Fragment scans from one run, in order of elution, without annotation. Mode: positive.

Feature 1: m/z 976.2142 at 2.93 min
353.1548 (39), 354.1639 (37), 355.1805 (509), 356.1783 (118), 357.1941 (553), 358.1991 (57), 359.2090 (71), 373.1859 (53), 644.0109 (999), 645.0158 (205), 678.7410 (34)

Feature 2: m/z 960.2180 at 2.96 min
288.9131 (35), 325.2070 (61), 339.1829 (551), 340.1877 (58), 341.1970 (173), 343.2174 (45), 357.1905 (142), 644.0134 (999), 645.0175 (118), 746.7034 (31)

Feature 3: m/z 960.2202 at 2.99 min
288.9082 (32), 325.2137 (42), 337.1746 (44), 339.1833 (590), 340.1582 (31), 340.1879 (171), 341.1990 (188), 342.1987 (45), 343.2141 (72), 357.1953 (157), 358.1955 (52), 644.0116 (999), 645.0132 (173), 646.0278 (37)

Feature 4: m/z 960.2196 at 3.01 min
339.1836 (509), 340.1849 (140), 341.1969 (155), 342.2042 (60), 343.2177 (43), 357.1933 (121), 530.7759 (40), 644.0132 (999), 645.0157 (161), 810.6152 (30)

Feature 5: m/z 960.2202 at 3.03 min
158.9426 (32), 226.9305 (56), 339.1470 (55), 339.1834 (621), 340.1884 (164), 341.1990 (159), 342.2015 (40), 343.1827 (40), 343.2147 (56), 357.1969 (133), 358.2003 (32), 644.0102 (999), 645.0172 (157), 646.0159 (41)

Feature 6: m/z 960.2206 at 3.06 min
325.2034 (43), 339.1827 (483), 340.1864 (174), 341.2013 (228), 342.2016 (57), 343.2119 (72), 353.1594 (31), 357.1940 (136), 644.0105 (999), 645.0165 (145)

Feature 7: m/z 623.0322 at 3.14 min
289.9301 (46), 331.9442 (77), 351.9505 (61), 393.9641 (159), 413.9706 (104), 415.9650 (108), 455.9827 (139), 457.9793 (45), 475.9892 (187), 477.9859 (296), 540.0043 (835), 541.0060 (97), 558.0150 (277), 623.0324 (999)

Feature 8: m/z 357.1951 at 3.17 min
81.0340 (44), 95.0535 (39), 98.9489 (45), 133.0766 (66), 140.8903 (53), 150.9854 (41), 295.1899 (139), 313.2020 (999), 314.2068 (139), 315.2149 (67), 339.1826 (66), 355.1748 (95), 355.2109 (103), 357.1929 (982)

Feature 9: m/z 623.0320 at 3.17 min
289.9314 (56), 331.9434 (97), 351.9505 (58), 393.9646 (154), 413.9709 (115), 415.9659 (93), 455.9836 (150), 457.9793 (53), 475.9890 (161), 477.9863 (276), 540.0041 (761), 541.0054 (74), 558.0164 (278), 623.0323 (999)

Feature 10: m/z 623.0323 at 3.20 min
289.9299 (42), 331.9433 (89), 351.9516 (59), 353.9463 (43), 393.9642 (156), 413.9714 (89), 415.9666 (88), 455.9846 (134), 475.9902 (153), 477.9865 (285), 540.0046 (812), 541.0062 (85), 558.0149 (251), 623.0316 (999)

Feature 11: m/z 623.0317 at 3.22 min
289.9304 (60), 331.9440 (95), 351.9530 (69), 393.9632 (183), 413.9705 (129), 415.9671 (120), 455.9828 (168), 457.9789 (55), 475.9893 (179), 477.9865 (327), 540.0038 (857), 541.0075 (116), 558.0154 (271), 623.0311 (999)

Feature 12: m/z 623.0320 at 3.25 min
289.9305 (46), 331.9440 (86), 351.9529 (52), 393.9625 (150), 413.9715 (88), 415.9659 (99), 455.9841 (127), 457.9794 (58), 475.9898 (150), 477.9849 (273), 540.0038 (801), 541.0047 (74), 558.0154 (235), 623.0314 (999)

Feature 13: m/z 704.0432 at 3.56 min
337.1145 (34), 337.1724 (31), 368.9000 (31), 369.1568 (30), 389.2246 (118), 466.8010 (35), 510.7738 (34), 520.8608 (34), 644.0108 (999), 645.0150 (232)

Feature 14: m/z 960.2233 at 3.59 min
158.9414 (67), 295.1330 (42), 339.1492 (52), 339.1841 (577), 340.1891 (103), 341.1991 (191), 342.2023 (55), 343.2181 (81), 357.1972 (54), 553.8774 (38), 644.0105 (999), 645.0083 (110), 646.0109 (41), 767.1583 (39)

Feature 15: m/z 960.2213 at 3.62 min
90.9441 (53), 226.9353 (61), 339.1506 (112), 339.1824 (657), 340.1867 (128), 341.2019 (238), 343.1683 (47), 343.2189 (66), 356.1809 (41), 357.1917 (155), 358.1971 (39), 644.0139 (999), 645.0201 (182), 646.0093 (51)

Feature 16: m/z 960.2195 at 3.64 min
90.9470 (38), 335.1776 (35), 337.1626 (53), 338.1761 (33), 339.1837 (483), 340.1889 (82), 341.1997 (198), 342.2101 (39), 343.1823 (38), 343.2164 (72), 357.1900 (99), 358.1979 (32), 644.0108 (999), 645.0081 (107)

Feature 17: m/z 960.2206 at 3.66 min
339.1416 (58), 339.1837 (519), 340.1846 (167), 341.1970 (229), 342.2003 (33), 343.2116 (41), 357.1918 (88), 358.2010 (42), 644.0115 (999), 645.0156 (136)

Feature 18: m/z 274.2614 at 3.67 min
84.9257 (63), 88.0420 (58), 102.0590 (35), 106.0528 (41), 140.8890 (38), 158.9036 (58), 174.8767 (26), 212.2189 (27), 222.9273 (27), 224.0708 (32), 250.9162 (30), 256.2493 (142), 258.2571 (30), 274.2610 (999)

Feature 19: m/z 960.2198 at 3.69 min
339.1827 (643), 340.1895 (133), 341.2009 (123), 342.1932 (43), 343.2134 (84), 355.1833 (34), 357.1921 (124), 643.9149 (51), 644.0123 (999), 645.0139 (106)

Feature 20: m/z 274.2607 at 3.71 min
70.0264 (26), 84.9263 (50), 88.0413 (154), 106.0575 (38), 107.0597 (30), 158.9079 (28), 159.0931 (38), 212.9287 (31), 230.2334 (47), 230.9371 (23), 231.2305 (27), 256.2505 (159), 257.2533 (47), 274.2606 (999)

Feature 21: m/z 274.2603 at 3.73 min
84.9260 (22), 88.0413 (56), 89.0456 (29), 102.0592 (43), 106.0558 (87), 133.0776 (25), 140.8903 (21), 158.9032 (49), 176.9169 (32), 186.9012 (28), 211.9209 (21), 232.9109 (25), 256.2455 (105), 274.2608 (999)

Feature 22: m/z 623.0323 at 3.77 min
289.9307 (44), 331.9438 (94), 351.9501 (63), 393.9636 (166), 413.9711 (109), 415.9663 (106), 455.9830 (149), 457.9782 (44), 475.9902 (166), 477.9855 (295), 540.0038 (762), 541.0040 (80), 558.0166 (240), 623.0313 (999)

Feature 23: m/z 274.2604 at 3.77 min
70.0296 (31), 84.9228 (36), 88.0427 (78), 106.0560 (74), 158.9072 (23), 161.0498 (24), 176.9108 (24), 191.0702 (26), 192.9819 (27), 230.2231 (31), 256.2491 (106), 257.2541 (26), 274.2607 (999)

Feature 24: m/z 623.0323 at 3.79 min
289.9324 (70), 331.9435 (105), 351.9516 (66), 393.9641 (193), 413.9711 (121), 415.9663 (125), 455.9834 (183), 457.9800 (59), 475.9892 (208), 477.9857 (320), 540.0045 (894), 541.0075 (108), 558.0160 (298), 623.0322 (999)

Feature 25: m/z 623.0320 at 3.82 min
289.9297 (68), 331.9432 (123), 351.9504 (81), 393.9640 (206), 413.9705 (132), 415.9665 (107), 455.9832 (177), 457.9786 (56), 475.9893 (196), 477.9854 (351), 540.0038 (868), 541.0056 (94), 558.0147 (261), 623.0316 (999)

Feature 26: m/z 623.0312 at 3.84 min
289.9293 (55), 331.9431 (95), 351.9513 (66), 353.9475 (53), 393.9641 (186), 413.9698 (113), 415.9641 (99), 455.9843 (157), 475.9895 (185), 477.9854 (293), 540.0041 (809), 541.0055 (103), 558.0159 (280), 623.0321 (999)

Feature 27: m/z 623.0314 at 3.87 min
289.9299 (64), 331.9424 (76), 351.9499 (65), 393.9633 (219), 413.9712 (109), 415.9663 (123), 455.9821 (153), 457.9781 (67), 475.9906 (202), 477.9859 (323), 540.0034 (914), 541.0065 (90), 558.0147 (269), 623.0312 (999)

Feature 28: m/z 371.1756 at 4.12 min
58.9220 (333), 159.0910 (361), 188.8991 (312), 202.0436 (252), 206.9096 (522), 208.9047 (249), 224.9200 (267), 228.9451 (284), 297.9845 (298), 311.1458 (407), 313.9287 (291), 339.1429 (579), 369.1978 (999), 371.1714 (624)

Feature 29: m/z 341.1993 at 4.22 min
84.0488 (41), 145.0769 (29), 161.0717 (35), 173.1112 (40), 206.9127 (35), 227.1637 (30), 272.9342 (37), 281.0898 (31), 301.1597 (32), 339.1497 (45), 339.1847 (54), 341.1987 (999)

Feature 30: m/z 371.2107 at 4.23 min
58.9224 (41), 100.9385 (24), 121.0714 (30), 136.9684 (27), 137.0708 (41), 157.0770 (33), 206.9078 (27), 249.0874 (27), 285.9358 (25), 294.9237 (24), 311.1877 (28), 369.1554 (37), 369.1938 (57), 371.2105 (999)

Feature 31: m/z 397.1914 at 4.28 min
84.9255 (64), 157.0779 (69), 189.0679 (69), 214.8963 (136), 232.9099 (70), 250.9258 (170), 309.1292 (65), 337.1667 (687), 338.1656 (110), 339.1838 (282), 340.1859 (64), 355.1833 (214), 357.1989 (100), 397.1915 (999)

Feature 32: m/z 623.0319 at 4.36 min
289.9302 (49), 331.9444 (77), 351.9503 (63), 393.9644 (149), 413.9719 (83), 415.9662 (122), 455.9819 (125), 475.9896 (143), 477.9852 (263), 540.0040 (714), 541.0071 (83), 558.0151 (226), 559.0167 (41), 623.0307 (999)

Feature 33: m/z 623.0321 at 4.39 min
289.9308 (57), 331.9436 (109), 351.9520 (74), 393.9637 (184), 413.9699 (109), 415.9649 (111), 455.9830 (148), 457.9808 (55), 475.9915 (169), 477.9851 (291), 540.0039 (767), 541.0076 (90), 558.0158 (251), 623.0322 (999)

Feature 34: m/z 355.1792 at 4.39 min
98.9571 (46), 102.0588 (38), 131.0600 (40), 172.0107 (30), 353.1719 (41), 355.1797 (999)

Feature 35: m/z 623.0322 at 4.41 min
289.9312 (46), 331.9435 (79), 351.9511 (57), 393.9640 (170), 413.9701 (106), 415.9669 (100), 455.9829 (144), 457.9776 (62), 475.9894 (180), 477.9854 (311), 540.0044 (825), 541.0064 (105), 558.0153 (259), 623.0319 (999)

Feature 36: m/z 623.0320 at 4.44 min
289.9300 (49), 290.9153 (46), 331.9433 (101), 351.9504 (71), 393.9645 (161), 413.9704 (113), 415.9650 (123), 455.9822 (154), 475.9890 (156), 477.9853 (331), 540.0037 (883), 541.0074 (111), 558.0164 (256), 623.0320 (999)

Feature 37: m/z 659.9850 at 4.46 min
339.1859 (151), 340.1865 (38), 341.1974 (437), 342.1539 (40), 342.2082 (84), 343.1859 (38), 343.2125 (95), 344.1774 (40), 344.2151 (68), 345.2300 (999), 346.2334 (244), 385.2331 (47), 437.1906 (38), 454.8567 (40)

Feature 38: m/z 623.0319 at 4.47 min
289.9304 (57), 331.9443 (100), 351.9511 (59), 393.9637 (198), 413.9705 (125), 415.9665 (125), 455.9825 (161), 457.9810 (52), 475.9899 (213), 477.9855 (358), 540.0046 (795), 541.0064 (97), 558.0160 (286), 623.0322 (999)

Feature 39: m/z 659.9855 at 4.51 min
195.0776 (62), 337.1653 (60), 338.1711 (51), 339.1786 (172), 341.1988 (999), 342.2025 (198), 343.1777 (127), 343.2114 (240), 344.2113 (63), 345.2338 (143), 346.2387 (54), 355.1785 (57), 355.2137 (75), 437.1930 (73)

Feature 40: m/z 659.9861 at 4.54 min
297.2077 (33), 327.2184 (38), 339.1810 (113), 341.1990 (999), 342.2043 (228), 343.1750 (35), 343.2155 (257), 344.2219 (49), 345.1982 (73), 345.2292 (86), 355.1786 (42), 357.1924 (79), 387.2073 (36), 460.7947 (33)

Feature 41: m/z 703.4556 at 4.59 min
107.0553 (93), 209.1357 (30), 307.1927 (57), 323.1883 (47), 325.2033 (655), 326.2058 (134), 339.1833 (40), 341.1995 (999), 342.2029 (248), 343.2092 (49), 385.2274 (782), 386.2304 (169), 387.2023 (40), 644.0101 (114)

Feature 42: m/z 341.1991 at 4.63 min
93.0368 (31), 98.9562 (35), 119.0575 (32), 127.9517 (42), 143.0639 (35), 145.0220 (59), 145.0737 (33), 164.0473 (35), 202.0851 (34), 254.9251 (30), 265.1834 (35), 297.2071 (121), 339.1801 (154), 341.1992 (999)

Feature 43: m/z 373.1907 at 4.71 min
81.0366 (58), 95.0513 (37), 105.0377 (36), 121.0730 (33), 131.0560 (34), 143.0575 (34), 157.0751 (43), 169.0807 (62), 177.0695 (46), 187.1285 (40), 247.9201 (35), 371.1732 (87), 371.2045 (103), 373.1894 (999)

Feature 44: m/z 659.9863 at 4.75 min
311.1328 (31), 311.1878 (36), 313.2031 (55), 339.1848 (294), 340.1868 (127), 341.1989 (999), 342.2042 (273), 343.1755 (46), 343.2133 (277), 344.2194 (75), 345.1844 (35), 345.2323 (54), 357.1960 (48), 358.1914 (35)

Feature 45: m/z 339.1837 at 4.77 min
119.0578 (27), 123.0506 (29), 145.0784 (24), 147.0912 (29), 154.9810 (23), 159.0935 (23), 161.1093 (24), 162.8991 (36), 163.0728 (28), 173.0706 (22), 185.1171 (29), 215.1287 (31), 337.1731 (30), 339.1836 (999)

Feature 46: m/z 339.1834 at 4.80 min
119.0587 (22), 124.0902 (11), 137.0035 (14), 147.0901 (13), 150.0115 (15), 162.9792 (13), 173.0028 (13), 173.1093 (16), 195.0307 (11), 280.2514 (16), 329.1683 (11), 330.1752 (16), 337.1552 (21), 339.1837 (999)

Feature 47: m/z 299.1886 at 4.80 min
119.0571 (512), 133.0746 (526), 145.0760 (492), 161.0731 (999), 169.0786 (432), 171.0944 (506), 173.0746 (430), 173.1102 (574), 183.0948 (551), 197.1119 (469), 211.1293 (455), 253.1812 (638), 281.1762 (521), 299.1889 (797)

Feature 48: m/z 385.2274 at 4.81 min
79.0194 (151), 91.0210 (145), 105.0385 (285), 107.0548 (782), 119.0580 (196), 133.0740 (211), 135.0901 (162), 147.0923 (199), 157.0782 (160), 159.0916 (224), 173.1105 (199), 325.2022 (999), 326.2044 (161), 385.2251 (443)

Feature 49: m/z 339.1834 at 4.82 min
131.0608 (16), 147.0915 (15), 159.0929 (16), 171.0893 (11), 173.0765 (10), 187.0154 (9), 195.0470 (9), 223.0460 (9), 234.8965 (12), 255.1870 (8), 279.0782 (15), 309.1411 (11), 337.1549 (11), 339.1831 (999)

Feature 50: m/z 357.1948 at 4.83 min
79.0190 (260), 81.0350 (494), 93.0368 (214), 107.0555 (302), 133.0746 (217), 161.0718 (218), 205.0347 (261), 223.0460 (341), 241.0579 (557), 259.0708 (221), 311.1067 (243), 311.1594 (260), 329.1696 (349), 355.1785 (999)

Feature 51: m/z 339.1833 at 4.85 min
69.0342 (5), 106.0421 (6), 119.0584 (7), 133.0752 (7), 159.0925 (8), 161.1061 (6), 183.0204 (6), 229.0997 (6), 259.0705 (6), 293.0964 (5), 312.1636 (7), 329.1799 (8), 339.1830 (999)

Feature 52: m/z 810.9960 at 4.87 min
299.1891 (143), 317.1994 (143), 373.1607 (316), 391.1716 (230), 494.2817 (519), 494.7847 (254), 495.2871 (139), 503.2905 (167), 652.3896 (999), 652.8920 (763), 653.3922 (458), 653.8910 (145), 671.3631 (349), 672.3690 (171)

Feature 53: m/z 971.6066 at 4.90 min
339.1835 (999), 340.1872 (212), 341.1909 (33), 357.1955 (215), 358.1984 (45), 655.3965 (32)

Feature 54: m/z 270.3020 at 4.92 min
98.9555 (17), 102.0966 (21), 105.0387 (19), 119.0562 (30), 143.0598 (15), 145.0761 (21), 159.0935 (13), 184.1839 (32), 185.1093 (14), 186.2010 (311), 187.2051 (44), 213.1453 (15), 253.1787 (15), 270.3017 (999)

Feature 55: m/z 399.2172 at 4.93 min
329.1694 (38), 339.1817 (999), 340.1867 (195), 341.1959 (82), 355.1500 (34), 357.1947 (159), 391.1670 (42)

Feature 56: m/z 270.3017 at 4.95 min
95.0522 (16), 98.9542 (14), 102.0971 (37), 105.0386 (11), 119.0577 (11), 143.0616 (17), 145.0764 (13), 157.0762 (11), 159.0918 (21), 184.1856 (27), 186.2009 (330), 187.2034 (32), 213.1459 (11), 270.3018 (999)

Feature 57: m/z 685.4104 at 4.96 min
339.1830 (70), 369.1946 (999), 370.1974 (213), 371.2093 (144), 372.2169 (33)

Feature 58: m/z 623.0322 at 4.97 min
289.9311 (58), 331.9445 (99), 351.9507 (86), 393.9635 (191), 413.9716 (128), 415.9667 (120), 455.9828 (151), 457.9805 (56), 475.9916 (210), 477.9859 (346), 540.0045 (924), 541.0069 (108), 558.0157 (281), 623.0325 (999)

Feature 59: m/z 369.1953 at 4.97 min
84.9302 (30), 95.0544 (38), 119.0572 (31), 151.0854 (26), 188.8963 (121), 224.9202 (64), 269.9218 (26), 313.9302 (24), 369.1950 (999)

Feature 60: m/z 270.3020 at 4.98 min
85.0677 (18), 102.0969 (17), 121.0717 (21), 133.0752 (21), 135.0909 (25), 143.0603 (19), 145.0753 (23), 159.0928 (22), 173.1113 (20), 184.1844 (42), 186.2015 (288), 187.1299 (19), 187.2033 (46), 270.3023 (999)

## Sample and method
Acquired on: maXis
Sample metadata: extract: dichloromethane-methanol (1:1); run type: standard; method: C18 reverse phase, ESI positive, maXis; material: cembrane diterpene reference compounds
Project: Sarcophyton coral samples from Palau
